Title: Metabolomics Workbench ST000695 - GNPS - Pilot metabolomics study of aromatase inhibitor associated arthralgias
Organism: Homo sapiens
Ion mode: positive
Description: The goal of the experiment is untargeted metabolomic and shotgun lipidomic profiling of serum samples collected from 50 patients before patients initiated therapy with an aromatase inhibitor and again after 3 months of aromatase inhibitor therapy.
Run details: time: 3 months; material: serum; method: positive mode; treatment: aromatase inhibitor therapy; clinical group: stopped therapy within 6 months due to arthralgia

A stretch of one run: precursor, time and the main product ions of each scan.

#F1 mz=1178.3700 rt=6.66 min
strong (>30%): 784.585 785.585 766.574 772.583 786.589
medium (5-30%): 806.569 184.073 787.591 808.580 796.587 731.602 767.577 742.582 758.561 811.585 788.554 773.589 797.589 810.602 788.588
weak (<5%): 812.593 742.560 792.584 748.525 818.571 780.568 759.577 743.574

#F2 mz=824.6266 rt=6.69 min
strong (>30%): 766.575
medium (5-30%): 184.073
weak (<5%): 765.477

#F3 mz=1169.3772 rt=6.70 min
strong (>30%): 784.584 785.586 734.568 735.570 786.590
medium (5-30%): 184.074 811.604 758.570 810.600 768.591 772.581 769.592 736.573 760.574 759.582 742.568 796.585 743.583 806.572 808.590 770.598 773.587 792.593 766.580
weak (<5%): 832.580 731.615 794.570 807.581

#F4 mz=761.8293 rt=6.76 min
strong (>30%): 184.073 185.076
medium (5-30%): 759.143 125.000
weak (<5%): 184.962 86.098 497.342 496.340 578.522 166.062 505.348

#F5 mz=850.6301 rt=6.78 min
strong (>30%): 792.592
medium (5-30%): 850.633 184.073 791.484
weak (<5%): 761.580 763.588 790.482 761.602 162.952

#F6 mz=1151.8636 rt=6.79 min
strong (>30%): 760.585 782.567 761.588 783.570 1151.862
medium (5-30%): 784.586 184.074 723.499 762.587
weak (<5%): 758.565 734.573 783.628 766.581 745.596 747.598 600.498 1023.766 599.493 724.487 763.037 746.575 744.595 780.076 768.579 578.526

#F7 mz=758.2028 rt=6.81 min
strong (>30%): 184.074
weak (<5%): 185.076 756.146 125.000

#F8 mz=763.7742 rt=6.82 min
strong (>30%): 184.074 185.077 186.078
medium (5-30%): 761.144
weak (<5%): 187.081 125.000

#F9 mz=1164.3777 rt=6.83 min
strong (>30%): 760.585 761.590
medium (5-30%): 808.580 773.587 772.584 762.593 782.565 184.072 784.584 783.568 734.571 834.599 774.591 806.568 758.566
weak (<5%): 807.577 771.614 785.587 769.575 809.577 794.605 763.593 810.605 790.549 768.579 810.579 775.623 770.610

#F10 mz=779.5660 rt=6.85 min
strong (>30%): 779.557
medium (5-30%): 760.583 478.326 504.344 184.071 761.596
weak (<5%): 651.440 720.533 577.525 739.460 762.600 666.273 363.180 607.567 638.430 596.519 596.556 739.486 765.466 491.305 478.260 510.308 651.939 638.526 163.013

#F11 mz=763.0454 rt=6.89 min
strong (>30%): 184.074
medium (5-30%): 185.077 186.078
weak (<5%): 125.000 760.586 760.144 748.580 86.098

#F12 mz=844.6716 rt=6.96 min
strong (>30%): 786.601
medium (5-30%): 184.074

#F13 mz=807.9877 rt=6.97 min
strong (>30%): 787.605 786.602 184.074 788.607
weak (<5%): 185.077 749.514 625.523

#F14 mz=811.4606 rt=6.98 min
strong (>30%): 184.074 185.077
medium (5-30%): 808.999
weak (<5%): 125.000 86.098 525.376 524.371

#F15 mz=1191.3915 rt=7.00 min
strong (>30%): 786.602 810.602
medium (5-30%): 787.603 811.603 184.073 809.586
weak (<5%): 808.584 1191.389 788.603

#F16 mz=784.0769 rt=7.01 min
strong (>30%): 184.073
medium (5-30%): 761.590 762.589
weak (<5%): 760.585 763.594 185.080 782.574 125.000 780.551 749.491 782.126 600.511 782.023

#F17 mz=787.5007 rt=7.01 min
strong (>30%): 184.073 185.076
medium (5-30%): 785.076 125.000
weak (<5%): 184.962 525.374 86.098 524.370 604.533 503.332

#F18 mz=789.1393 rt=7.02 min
strong (>30%): 184.074
medium (5-30%): 185.076 186.078
weak (<5%): 786.596 774.599 125.000 787.608 786.077 86.098

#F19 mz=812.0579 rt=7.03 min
strong (>30%): 184.074
medium (5-30%): 185.077
weak (<5%): 125.000 808.994 86.098 186.077

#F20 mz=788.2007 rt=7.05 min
strong (>30%): 184.073
medium (5-30%): 185.076 186.078
weak (<5%): 125.000 786.069 86.098 785.075 786.601 525.374

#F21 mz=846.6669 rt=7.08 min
strong (>30%): 788.607
medium (5-30%): 184.073 787.603
weak (<5%): 185.076

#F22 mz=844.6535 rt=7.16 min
strong (>30%): 786.601
medium (5-30%): 844.654 184.074

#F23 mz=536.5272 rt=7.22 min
strong (>30%): 536.530 265.272
medium (5-30%): 266.275 264.270 518.522
weak (<5%): 284.282 281.044 283.287 252.273 519.150 282.280 253.270 147.067 506.535 254.279 503.099 326.964 247.239 152.152 534.800 271.281 283.279

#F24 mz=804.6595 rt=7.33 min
strong (>30%): 746.604
medium (5-30%): 804.651 184.073
weak (<5%): 663.569 253.087

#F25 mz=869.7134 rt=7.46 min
strong (>30%): 811.666
medium (5-30%): 184.073 869.718 811.598

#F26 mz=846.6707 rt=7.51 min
strong (>30%): 788.615
medium (5-30%): 846.662 184.073

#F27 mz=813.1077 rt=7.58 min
strong (>30%): 184.073
medium (5-30%): 185.076 813.115
weak (<5%): 810.592 125.000 794.661 788.622 811.594 753.537 789.620 86.098

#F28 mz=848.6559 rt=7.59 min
strong (>30%): 848.653
medium (5-30%): 790.620 184.074
weak (<5%): 789.619 845.915

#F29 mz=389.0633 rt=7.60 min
strong (>30%): 195.036
medium (5-30%): 116.969 371.056 389.066
weak (<5%): 134.979 152.989 329.009

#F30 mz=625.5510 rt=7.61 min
strong (>30%): 625.544
medium (5-30%): 59.064 237.083
weak (<5%): 195.037 292.700 238.090 339.286 58.901

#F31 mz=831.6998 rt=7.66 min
strong (>30%): 831.694 773.651
medium (5-30%): 184.074
weak (<5%): 755.653 813.678 465.340 736.558

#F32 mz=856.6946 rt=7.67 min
strong (>30%): 798.635
medium (5-30%): 184.073 796.641
weak (<5%): 195.036

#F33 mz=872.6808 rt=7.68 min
strong (>30%): 814.632
medium (5-30%): 184.074

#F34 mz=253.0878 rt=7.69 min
strong (>30%): 195.036 116.968 59.063
medium (5-30%): 253.089
weak (<5%): 134.979 88.937 152.989 114.953 92.932

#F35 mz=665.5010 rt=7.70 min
strong (>30%): 665.504
medium (5-30%): 609.399 553.334 497.273 496.267
weak (<5%): 552.330 440.206 441.211 608.389 495.265 551.334 439.212 383.143 385.148 663.333 384.142

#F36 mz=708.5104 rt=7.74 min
strong (>30%): 708.507 663.453 607.391
medium (5-30%): 551.330 495.268 667.234
weak (<5%): 439.202 651.211 651.167 327.079 706.209

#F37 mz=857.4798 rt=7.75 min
strong (>30%): 799.666 857.479 195.036
medium (5-30%): 184.074
weak (<5%): 638.581 116.968 762.569

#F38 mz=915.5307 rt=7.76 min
strong (>30%): 721.505 253.090
medium (5-30%): 195.037
weak (<5%): 719.198 59.063 855.613 619.364 857.466 116.971 721.594 857.526 857.642 855.575

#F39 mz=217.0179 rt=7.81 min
strong (>30%): 217.020
medium (5-30%): 155.070 173.082 157.015 111.044
weak (<5%): 175.988 83.050 199.095 89.025 133.984 115.963 98.973

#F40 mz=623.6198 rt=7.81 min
strong (>30%): 623.625
medium (5-30%): 59.063 588.490

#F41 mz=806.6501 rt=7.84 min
strong (>30%): 748.620 184.073
medium (5-30%): 665.588 777.100 787.660 604.605
weak (<5%): 586.589 623.493 750.571 747.486 386.279 504.848 747.519 421.324 766.570 364.360 389.299 804.015 766.548

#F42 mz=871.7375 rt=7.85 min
strong (>30%): 813.685
medium (5-30%): 184.074 871.736

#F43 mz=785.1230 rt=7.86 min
strong (>30%): 184.073
medium (5-30%): 785.127 782.545 185.075
weak (<5%): 723.467 125.002 761.575 758.583 86.101 601.519

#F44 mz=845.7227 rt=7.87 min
strong (>30%): 787.665
medium (5-30%): 184.074 845.717
weak (<5%): 787.587

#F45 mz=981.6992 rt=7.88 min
strong (>30%): 787.667
medium (5-30%): 981.695 184.073
weak (<5%): 787.600

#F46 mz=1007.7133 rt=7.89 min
strong (>30%): 813.683
medium (5-30%): 1007.708 184.073

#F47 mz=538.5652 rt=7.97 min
strong (>30%): 538.567
medium (5-30%): 59.063 521.523
weak (<5%): 521.495 283.265 195.039 264.269 264.283

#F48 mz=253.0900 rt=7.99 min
strong (>30%): 195.036 116.968 59.063
medium (5-30%): 253.090
weak (<5%): 134.979 88.938 152.989 114.953

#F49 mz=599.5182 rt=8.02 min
strong (>30%): 599.510 59.063
medium (5-30%): 564.487 326.270 405.229
weak (<5%): 564.512 564.530 564.562 59.087

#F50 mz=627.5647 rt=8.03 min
strong (>30%): 627.569
medium (5-30%): 339.296 59.063 577.521 313.281 237.083
weak (<5%): 489.330 313.272 313.261

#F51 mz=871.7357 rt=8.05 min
strong (>30%): 813.684
medium (5-30%): 184.074 871.733
weak (<5%): 813.607
